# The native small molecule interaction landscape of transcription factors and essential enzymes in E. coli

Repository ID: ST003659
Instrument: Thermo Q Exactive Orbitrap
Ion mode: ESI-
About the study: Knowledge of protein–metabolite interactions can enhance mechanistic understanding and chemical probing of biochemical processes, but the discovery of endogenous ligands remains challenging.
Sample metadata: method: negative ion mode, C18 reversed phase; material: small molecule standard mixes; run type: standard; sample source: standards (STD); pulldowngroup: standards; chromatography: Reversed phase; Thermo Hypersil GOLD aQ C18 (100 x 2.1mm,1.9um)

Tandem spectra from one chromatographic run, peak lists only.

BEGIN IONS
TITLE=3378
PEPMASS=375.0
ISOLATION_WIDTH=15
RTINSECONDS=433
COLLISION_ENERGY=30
57.0 33
87.0 38
147.0 54
175.0 45
196.9 27
210.1 100
220.9 35
236.9 74
264.9 88
266.9 29
280.9 28
311.2 26
326.9 31
373.2 42
END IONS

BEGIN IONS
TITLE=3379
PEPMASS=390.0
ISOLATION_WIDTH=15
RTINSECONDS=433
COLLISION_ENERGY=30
57.0 51
59.0 37
83.0 64
87.0 58
97.1 32
99.0 32
119.0 35
133.0 34
147.0 71
175.0 36
236.9 67
264.9 100
302.9 34
325.2 44
END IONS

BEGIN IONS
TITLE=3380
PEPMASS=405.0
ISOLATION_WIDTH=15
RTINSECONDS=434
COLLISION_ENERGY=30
57.0 11
77.0 77
87.0 10
95.0 33
147.0 20
151.0 19
153.0 8
175.0 10
371.2 14
387.3 53
388.3 22
389.3 38
390.3 12
405.3 100
END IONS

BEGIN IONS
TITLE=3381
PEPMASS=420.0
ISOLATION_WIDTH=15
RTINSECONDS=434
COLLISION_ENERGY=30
77.0 9
91.0 8
109.0 37
135.0 8
147.0 9
165.0 13
175.0 8
371.2 16
387.3 75
388.3 22
389.3 19
403.3 8
419.3 100
420.3 33
END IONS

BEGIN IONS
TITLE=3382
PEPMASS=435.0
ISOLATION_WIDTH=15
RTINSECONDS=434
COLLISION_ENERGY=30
57.0 52
77.0 25
87.0 36
97.1 34
109.0 31
147.0 90
175.0 87
264.9 52
325.2 28
371.2 49
403.3 100
404.3 26
433.3 50
435.3 80
END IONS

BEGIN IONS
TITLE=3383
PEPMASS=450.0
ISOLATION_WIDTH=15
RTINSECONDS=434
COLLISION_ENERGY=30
57.0 86
60.9 48
78.6 46
78.8 49
95.0 65
113.0 47
113.2 48
114.2 46
171.4 48
175.4 62
339.4 57
389.3 100
390.3 78
405.3 63
END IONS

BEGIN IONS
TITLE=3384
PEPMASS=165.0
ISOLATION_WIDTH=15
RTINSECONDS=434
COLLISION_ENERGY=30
69.0 100
103.0 16
104.0 2
105.0 7
119.0 16
131.0 18
132.0 3
133.0 21
136.9 3
147.0 8
154.9 7
END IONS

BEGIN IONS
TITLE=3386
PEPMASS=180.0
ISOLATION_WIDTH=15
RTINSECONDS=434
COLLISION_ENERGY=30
77.0 2
109.0 4
119.0 58
147.0 100
148.0 3
151.0 3
154.9 23
169.0 16
175.0 7
END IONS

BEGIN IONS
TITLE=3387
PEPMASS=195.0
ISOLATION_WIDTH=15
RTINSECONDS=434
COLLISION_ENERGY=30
62.0 2
77.0 3
109.0 2
150.9 5
154.9 23
155.9 5
156.9 3
169.0 100
170.0 11
171.0 3
178.9 4
183.0 23
187.0 10
END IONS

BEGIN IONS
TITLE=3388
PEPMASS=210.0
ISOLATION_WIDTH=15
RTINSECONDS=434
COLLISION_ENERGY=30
135.0 10
144.0 32
153.0 19
163.0 11
169.0 78
171.0 10
181.0 90
182.0 17
183.0 19
183.0 100
184.0 10
198.0 29
204.0 42
207.0 11
END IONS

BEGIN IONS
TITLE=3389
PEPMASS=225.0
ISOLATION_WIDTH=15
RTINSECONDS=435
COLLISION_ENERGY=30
119.0 13
133.0 16
149.0 15
153.0 19
167.0 42
178.9 23
181.0 79
182.0 14
183.0 18
195.0 100
196.0 21
196.9 65
197.0 13
197.0 46
END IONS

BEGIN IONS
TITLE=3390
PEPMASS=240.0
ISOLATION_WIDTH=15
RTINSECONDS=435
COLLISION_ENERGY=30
87.0 19
103.0 9
147.0 30
151.0 10
168.9 15
175.0 19
178.9 24
181.0 12
183.0 12
192.9 10
196.9 100
209.0 20
211.0 56
239.0 13
END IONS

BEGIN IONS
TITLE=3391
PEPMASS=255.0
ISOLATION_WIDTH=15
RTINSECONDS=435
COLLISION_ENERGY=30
103.0 7
117.0 3
119.0 4
131.0 6
133.0 8
147.0 5
161.0 3
196.9 4
210.9 4
220.9 4
225.0 4
253.1 27
254.1 5
255.2 100
END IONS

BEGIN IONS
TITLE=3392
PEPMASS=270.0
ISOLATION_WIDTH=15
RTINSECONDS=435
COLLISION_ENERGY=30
97.0 54
103.0 33
119.0 44
131.0 54
133.0 80
147.0 100
159.0 20
161.0 28
175.0 39
206.9 16
220.9 38
248.9 25
265.1 35
269.2 20
END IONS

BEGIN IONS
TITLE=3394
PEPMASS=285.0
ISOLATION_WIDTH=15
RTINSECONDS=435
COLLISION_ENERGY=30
103.0 2
119.0 6
131.0 9
133.0 10
147.0 33
159.0 4
161.0 6
175.0 20
220.9 3
248.9 3
276.9 3
281.2 3
283.3 100
284.3 19
END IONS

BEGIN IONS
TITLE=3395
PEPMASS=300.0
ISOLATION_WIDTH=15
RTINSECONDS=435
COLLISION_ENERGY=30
97.0 4
119.0 17
147.0 100
175.0 72
181.0 6
183.0 9
220.9 12
238.9 5
266.9 6
296.9 5
297.2 17
297.2 3
297.3 6
298.2 4
END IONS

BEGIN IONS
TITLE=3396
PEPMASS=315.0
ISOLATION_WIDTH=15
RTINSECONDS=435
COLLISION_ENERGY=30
57.0 8
87.0 6
97.0 7
147.0 5
183.0 50
184.0 9
196.9 5
236.9 11
264.9 9
311.2 100
311.3 17
312.2 19
312.3 6
313.2 6
END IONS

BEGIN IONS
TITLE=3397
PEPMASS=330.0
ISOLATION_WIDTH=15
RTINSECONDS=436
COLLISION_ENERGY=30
57.0 7
69.0 11
87.0 8
93.0 7
183.0 63
184.0 7
236.9 10
311.3 7
325.2 100
326.2 23
327.3 29
328.3 8
329.3 26
330.3 8
END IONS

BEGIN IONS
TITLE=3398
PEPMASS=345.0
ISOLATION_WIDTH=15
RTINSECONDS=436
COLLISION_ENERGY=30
87.0 12
147.0 12
181.0 10
183.0 71
184.0 12
220.9 13
236.9 11
264.9 10
266.9 14
310.9 11
339.2 100
339.3 11
340.2 28
343.3 43
END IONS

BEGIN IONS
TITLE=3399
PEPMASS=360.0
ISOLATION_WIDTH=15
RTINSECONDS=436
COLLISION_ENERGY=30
57.0 81
87.0 63
97.1 47
147.0 100
175.0 46
220.9 90
234.9 47
236.9 61
238.9 60
264.9 76
266.9 64
310.9 81
324.9 53
326.9 60
END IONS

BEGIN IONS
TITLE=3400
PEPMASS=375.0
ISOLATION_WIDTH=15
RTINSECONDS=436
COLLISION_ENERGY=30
57.0 29
87.0 30
97.1 25
147.0 90
175.0 46
196.9 25
210.1 100
220.9 24
236.9 69
264.9 81
266.9 29
280.9 24
326.9 38
373.2 35
END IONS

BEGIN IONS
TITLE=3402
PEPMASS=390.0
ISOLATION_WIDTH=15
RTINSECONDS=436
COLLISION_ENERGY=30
57.0 46
83.0 90
87.0 61
97.0 31
97.1 37
113.1 29
119.0 30
131.0 38
133.0 29
147.0 63
236.9 62
264.9 100
326.9 31
340.9 34
END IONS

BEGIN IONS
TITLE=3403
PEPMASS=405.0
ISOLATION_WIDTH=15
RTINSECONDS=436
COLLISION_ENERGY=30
57.0 12
77.0 72
87.0 11
95.0 23
97.1 9
147.0 23
151.0 16
175.0 15
371.2 14
387.3 50
388.3 17
389.3 40
390.3 16
405.3 100
END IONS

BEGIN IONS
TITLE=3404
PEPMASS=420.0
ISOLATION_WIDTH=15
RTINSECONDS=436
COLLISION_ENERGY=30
61.0 6
77.0 6
91.0 8
109.0 33
135.0 10
147.0 12
165.0 11
371.2 13
387.3 76
388.3 21
389.3 14
403.3 6
419.3 100
420.3 30
END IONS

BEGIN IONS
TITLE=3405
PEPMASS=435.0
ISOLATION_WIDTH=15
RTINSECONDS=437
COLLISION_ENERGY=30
57.0 25
77.0 21
87.0 38
109.0 24
147.0 67
175.0 87
264.9 25
266.9 21
350.9 21
371.2 26
403.3 100
404.3 23
433.3 46
435.3 61
END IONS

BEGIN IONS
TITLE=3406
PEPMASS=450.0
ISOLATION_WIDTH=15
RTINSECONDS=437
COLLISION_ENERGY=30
57.0 56
77.0 48
95.0 63
117.9 46
129.6 44
151.0 45
161.4 48
173.1 43
264.9 58
310.5 45
387.1 50
389.3 100
390.3 66
407.3 69
END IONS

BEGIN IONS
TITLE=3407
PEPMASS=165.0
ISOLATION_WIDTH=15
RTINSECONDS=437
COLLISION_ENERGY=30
69.0 100
103.0 16
104.0 2
105.0 8
119.0 16
131.0 17
132.0 3
133.0 19
136.9 3
147.0 7
154.9 8
END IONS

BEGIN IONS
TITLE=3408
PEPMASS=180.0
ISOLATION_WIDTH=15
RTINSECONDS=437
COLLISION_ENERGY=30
91.0 2
109.0 3
119.0 59
147.0 100
148.0 3
151.0 3
154.9 21
169.0 15
175.0 5
END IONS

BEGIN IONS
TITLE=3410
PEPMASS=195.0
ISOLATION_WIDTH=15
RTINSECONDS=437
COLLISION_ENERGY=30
62.0 2
77.0 3
109.0 2
150.9 3
154.9 25
155.9 5
156.9 3
169.0 100
170.0 12
171.0 3
178.9 3
183.0 21
184.0 2
187.0 11
END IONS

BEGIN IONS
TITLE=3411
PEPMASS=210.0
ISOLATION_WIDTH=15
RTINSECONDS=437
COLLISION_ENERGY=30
135.0 9
144.0 26
153.0 16
163.0 10
169.0 73
171.0 9
181.0 89
182.0 15
183.0 15
183.0 100
184.0 11
198.0 27
204.0 39
207.0 11
END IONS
